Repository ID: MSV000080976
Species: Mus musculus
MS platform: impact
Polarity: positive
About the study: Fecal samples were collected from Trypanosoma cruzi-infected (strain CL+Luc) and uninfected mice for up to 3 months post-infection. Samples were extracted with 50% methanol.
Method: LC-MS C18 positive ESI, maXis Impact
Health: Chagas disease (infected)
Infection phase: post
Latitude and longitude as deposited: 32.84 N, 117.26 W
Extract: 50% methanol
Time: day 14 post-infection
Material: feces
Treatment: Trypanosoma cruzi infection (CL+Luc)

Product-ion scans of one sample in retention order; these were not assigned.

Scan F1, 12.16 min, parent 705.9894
703.976(100) 703.724(76) 703.468(61) 117.096(55) 467.309(49) 704.469(45) 175.137(44) 511.340(41) 670.450(38) 468.294(37) 621.416(35) 518.341(35) 233.179(34) 133.089(33) 679.455(31) 505.337(30) 704.223(30) 215.147(29) 525.353(27) 226.953(27) 570.369(27) 681.446(26)

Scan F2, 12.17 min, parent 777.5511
774.866(100) 774.531(98) 774.196(79) 117.094(58) 460.300(58) 175.136(54) 489.327(53) 431.283(51) 759.855(44) 467.311(41) 233.178(38) 496.332(38) 438.291(38) 737.500(38) 409.269(35) 518.346(33) 525.352(33) 447.294(33) 723.486(33) 775.202(33) 99.084(33) 402.262(33)

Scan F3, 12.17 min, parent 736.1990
438.288(100) 117.095(91) 447.294(90) 409.268(87) 496.331(80) 175.137(78) 467.311(76) 525.356(68) 389.253(66) 505.333(64) 621.417(61) 380.251(56) 679.462(55) 563.375(47) 186.127(40) 467.810(40) 233.179(39) 438.793(37) 554.375(35) 496.832(34) 157.108(30) 108.089(29)

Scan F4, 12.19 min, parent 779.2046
779.204(100) 759.862(9) 117.094(7) 759.519(7) 460.302(6) 438.290(6) 518.349(6) 409.270(5) 489.323(5) 776.765(5) 447.293(5) 467.311(5) 496.336(5) 777.022(5) 402.259(5) 760.189(4) 525.356(4) 723.484(4) 389.251(4) 576.386(4) 175.138(4) 380.249(4)

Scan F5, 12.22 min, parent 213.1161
213.117(100) 173.098(18) 172.091(5)
